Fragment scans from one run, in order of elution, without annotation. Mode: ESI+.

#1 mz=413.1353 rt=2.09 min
dominant: 136.040 162.021 | intermediate: 281.087 | minor: 137.043 163.023 285.133

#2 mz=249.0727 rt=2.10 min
dominant: 105.044 130.043 132.022 157.055 158.039 185.053 | intermediate: 88.012 106.047 131.046 132.057 159.072 175.068 191.136 203.066 | minor: 94.042 103.029 110.045 118.040 120.056 123.070 140.025 146.039 146.076 147.070 149.083 159.046 160.054 161.052 165.084 167.039 169.056 176.053 183.061 186.059 187.064 213.048

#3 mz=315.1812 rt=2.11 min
dominant: 219.133 261.147 315.181 | intermediate: 177.119 191.136 233.148 237.145 249.146 267.156 279.157 297.169 313.165 | minor: 139.063 153.046 178.125 181.078 195.058 200.110 205.116 205.153 207.133 220.136 221.075 223.092 223.127 235.129 238.150 243.133 250.149 251.161 253.141 262.151 269.099 280.159 298.172 313.130

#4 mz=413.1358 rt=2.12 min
dominant: 136.039 162.021 | intermediate: 281.087 | minor: 137.040 163.023

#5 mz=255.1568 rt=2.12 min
dominant: 141.080 255.157 | intermediate: 97.050 147.035 | minor: 95.033 109.050 110.059 119.040 123.068 124.051 134.060 135.070 136.053 137.047 137.085 142.083 147.073 149.049 155.098 161.089 165.046 173.087 175.068 177.081 183.059 187.067 189.085 193.079 195.094 209.144 211.129 217.085 219.094 235.094 237.145 253.102

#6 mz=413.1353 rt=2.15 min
dominant: 136.040 162.021 | intermediate: 281.086 | minor: 120.042 137.043 163.023

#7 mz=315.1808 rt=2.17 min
dominant: 219.133 315.180 | intermediate: 177.120 182.099 200.111 233.149 237.145 249.146 251.157 261.146 267.158 279.157 297.170 313.165 | minor: 84.016 108.056 109.051 114.030 122.073 128.048 136.090 139.067 144.058 149.049 165.080 177.081 181.080 191.136 199.071 220.136 223.128 262.154 271.098 280.161 298.173 313.114

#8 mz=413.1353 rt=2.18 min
dominant: 136.040 162.021 | intermediate: 204.108 281.086 | minor: 137.039 163.023

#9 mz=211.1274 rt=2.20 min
dominant: 111.067 211.127 | intermediate: 149.086 | minor: 70.036 109.052 112.070 121.052 147.069 151.101 175.103 193.117

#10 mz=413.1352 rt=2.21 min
dominant: 136.039 162.021 | intermediate: 281.087 | minor: 120.041 137.041 163.023 204.108

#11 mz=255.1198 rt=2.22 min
dominant: 147.070 173.088 177.083 191.100 219.097 | intermediate: 106.040 135.069 148.077 149.086 159.071 161.087 162.094 163.066 163.102 175.067 192.104 220.100 237.108 | minor: 123.068 136.055 141.080 157.055 158.064 160.079 174.091 176.074 178.089 189.084 191.064 201.085 208.103 238.111

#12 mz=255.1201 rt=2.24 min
dominant: 147.070 173.088 177.083 191.100 219.097 | intermediate: 106.040 135.069 141.080 148.077 149.086 159.071 161.087 162.094 163.066 163.103 178.089 192.103 220.099 237.109 | minor: 97.050 123.068 158.064 160.078 174.093 175.068 176.075 189.083 191.063 201.085 208.103 238.111

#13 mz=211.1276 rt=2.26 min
dominant: 111.067 211.127 | intermediate: 147.070 149.087 165.119 193.117 | minor: 82.025 95.034 96.042 109.051 110.061 112.069 122.061 123.069 151.101 168.069

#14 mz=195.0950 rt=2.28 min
dominant: 135.069 | intermediate: 136.073 147.070 149.086 195.095 | minor: 70.035 148.077 159.071 177.084

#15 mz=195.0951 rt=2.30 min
dominant: 135.069 | intermediate: 136.075 147.070 149.086 159.072 195.095 | minor: 70.036 121.052 137.083 165.083 177.083

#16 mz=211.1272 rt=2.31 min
dominant: 111.067 211.128 | intermediate: 96.042 151.102 | minor: 83.033 84.053 112.070 123.068 135.071 165.119

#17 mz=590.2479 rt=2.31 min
dominant: 316.085 528.247 546.257 | intermediate: 118.062 143.006 202.084 298.074 317.088 484.256 529.249 547.260 | minor: 152.096 168.039 170.110 184.072 185.018 195.005 213.015 242.082 244.096 257.010 260.094 280.063 299.076 318.084 485.256 502.270 530.246 548.256 590.243

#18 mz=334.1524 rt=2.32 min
dominant: 146.039 188.052 | intermediate: 144.059 189.055 243.100 | minor: 84.054 132.058 147.042 156.048 158.063 159.070 205.080 224.050 225.085 287.127 316.087 317.139 332.115

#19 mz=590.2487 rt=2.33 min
dominant: 316.085 528.246 546.257 | intermediate: 118.062 143.005 202.083 298.074 317.088 484.255 529.248 547.259 548.259 | minor: 170.110 185.020 195.005 242.082 244.096 257.011 260.093 299.076 318.086 502.266 530.246

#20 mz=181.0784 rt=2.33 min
dominant: 135.069 136.076 | intermediate: 121.052 122.060 163.066 181.079 | minor: 107.035 108.043 137.084

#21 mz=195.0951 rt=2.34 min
dominant: 135.069 136.077 149.086 195.095 | intermediate: 150.093 177.083 | minor: 94.038 121.052 137.081 151.100

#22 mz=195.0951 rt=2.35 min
dominant: 135.069 136.077 149.086 150.093 195.095 | intermediate: 151.101 177.083 | minor: 94.039 121.052 137.081

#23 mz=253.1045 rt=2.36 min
dominant: 147.070 175.067 235.092 253.104 | intermediate: 123.068 148.076 149.085 159.071 161.088 171.072 189.084 193.079 193.116 199.069 207.096 211.127 217.081 | minor: 95.034 105.045 130.041 133.054 134.062 135.069 141.081 146.063 160.077 163.067 176.072 177.083 178.091 181.078 190.087 194.084 205.081 237.143 251.160

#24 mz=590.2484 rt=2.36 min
dominant: 316.086 528.247 546.257 | intermediate: 118.063 143.006 202.083 298.074 317.088 484.254 529.249 547.262 | minor: 100.049 168.037 170.107 184.074 185.021 195.004 201.077 231.154 242.081 244.097 270.078 280.065 299.078 318.083 466.242 485.253 502.263 513.224 530.247 548.256

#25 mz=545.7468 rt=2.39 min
dominant: 316.086 492.750 501.756 | intermediate: 118.062 202.084 298.074 317.089 470.754 483.745 484.246 493.252 493.751 502.257 502.757 | minor: 170.109 171.130 184.072 242.081 244.097 260.093 299.078 318.084 461.749 471.256 484.745 494.252

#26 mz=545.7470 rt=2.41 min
dominant: 316.086 492.750 501.756 | intermediate: 118.062 202.084 260.094 298.074 317.089 483.745 484.246 493.252 493.752 502.257 502.757 | minor: 170.109 171.130 184.072 195.004 242.081 244.097 299.077 318.085 461.748 470.755 471.256 484.746

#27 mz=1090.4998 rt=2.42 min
dominant: 202.084 260.093 881.444 911.425 922.511 925.431 929.430 940.512 943.440 966.500 973.426 984.509 985.509 1002.518 1046.512 1090.502 | intermediate: 118.062 242.081 316.085 687.425 701.444 743.420 882.450 899.457 900.456 912.418 926.439 930.425 941.522 944.443 968.500 974.419 986.516 1003.525 1028.496 1029.504

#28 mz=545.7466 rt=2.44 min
dominant: 316.086 492.750 493.252 501.755 502.256 | intermediate: 118.063 202.084 298.074 317.089 470.755 483.744 484.246 493.751 502.756 | minor: 143.006 171.130 184.072 201.076 242.081 260.093 299.078 318.084 344.205 372.326 386.342 455.750 461.748 464.755 471.257 484.747 494.252 503.257

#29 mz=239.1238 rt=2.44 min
dominant: 161.087 175.104 221.112 | intermediate: 135.069 147.070 149.086 162.095 176.110 177.083 222.116 239.123 | minor: 148.077 164.074 177.118 179.099 193.116 203.101

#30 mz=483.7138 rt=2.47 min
dominant: 298.073 316.086 394.205 403.212 | intermediate: 86.069 118.062 156.081 171.130 201.076 202.084 204.087 259.236 260.092 270.141 279.148 289.146 317.089 335.200 344.205 349.196 370.202 379.207 394.707 395.208 403.714 404.212 431.722 440.727 452.713 453.213 461.716 462.219 | minor: 118.009 278.139 279.121 428.319

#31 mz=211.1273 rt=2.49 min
dominant: 97.050 211.127 | intermediate: 109.051 | minor: 98.053 123.068 149.086 150.095 151.101 163.103 165.119

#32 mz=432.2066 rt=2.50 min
dominant: 218.086 316.086 401.205 410.211 | intermediate: 86.070 118.062 171.129 172.077 201.075 202.083 242.080 270.141 279.146 298.074 303.143 317.087 335.199 344.204 401.707 410.712 432.208 | minor: 104.009 143.007 184.073 219.090 242.208 254.083 259.235 260.092 288.161 304.148 344.707 372.324 402.206 411.210 430.209

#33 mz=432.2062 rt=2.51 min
dominant: 218.086 316.085 401.205 410.211 | intermediate: 86.069 118.062 130.029 171.131 172.077 184.073 201.078 202.083 219.091 242.207 259.236 270.142 279.149 298.074 303.143 304.145 335.200 344.207 401.705 402.207 410.712 411.209 430.217 432.201 | minor: 132.007 195.006 242.080 244.102 285.131 317.089 372.324 430.174

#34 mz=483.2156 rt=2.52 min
dominant: 86.069 118.062 202.084 279.147 298.073 316.087 394.206 403.212 | intermediate: 118.008 156.079 168.043 171.130 184.074 186.077 201.076 204.089 242.210 244.111 259.235 270.141 289.147 317.089 335.200 344.204 344.708 349.197 349.700 370.205 370.706 379.209 394.708 403.714 404.213 481.205 481.223 483.215

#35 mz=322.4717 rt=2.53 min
dominant: 178.140 281.184 | intermediate: 70.036 84.053 86.068 112.062 118.063 120.057 122.047 123.056 136.089 144.060 146.039 178.114 184.077 185.019 186.075 197.113 201.077 202.082 219.061 222.132 237.145 237.191 242.081 244.092 249.147 264.158 275.135 279.122 281.095 289.142 298.074 304.117 316.084 320.156

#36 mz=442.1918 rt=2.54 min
dominant: 206.064 | intermediate: 178.031 207.067 220.081 442.191 | minor: 179.036 221.085 325.128

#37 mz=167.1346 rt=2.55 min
dominant: 151.102 152.108 167.135 | intermediate: 103.030 120.057 123.068 125.084 134.059 137.086 149.086 | minor: 91.024 107.031 107.049 109.051 110.036 110.058 122.057 130.043 135.070 136.076 138.088 150.089 153.110 165.124

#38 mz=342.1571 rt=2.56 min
dominant: 305.174 323.186 | intermediate: 110.046 195.095 209.075 279.108 294.167 296.183 306.180 323.150 324.190 340.177 342.156 | minor: 105.045 120.057 134.047 135.067 146.039 149.086 165.029 177.085 182.095 194.088 200.111 201.077 206.100 207.099 209.021 211.089 249.144 277.142 277.179 295.168 296.151 298.124 324.156

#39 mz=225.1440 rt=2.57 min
dominant: 207.132 | intermediate: 96.042 109.051 179.136 225.144 | minor: 95.034 147.070 148.077 189.121 208.135

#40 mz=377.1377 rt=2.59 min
dominant: 243.073 | intermediate: 172.067 216.061 244.076 377.137 | minor: 198.049 200.065 359.126

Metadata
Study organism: Several mushrooms species
Instrument: impact HD
Study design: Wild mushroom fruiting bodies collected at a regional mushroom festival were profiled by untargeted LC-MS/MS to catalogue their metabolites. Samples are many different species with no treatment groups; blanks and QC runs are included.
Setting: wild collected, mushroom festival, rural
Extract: methanol
Material: mushroom fruiting body tissue
Project: Mount Pisgah Mushrooms 2019 Samples
Accession: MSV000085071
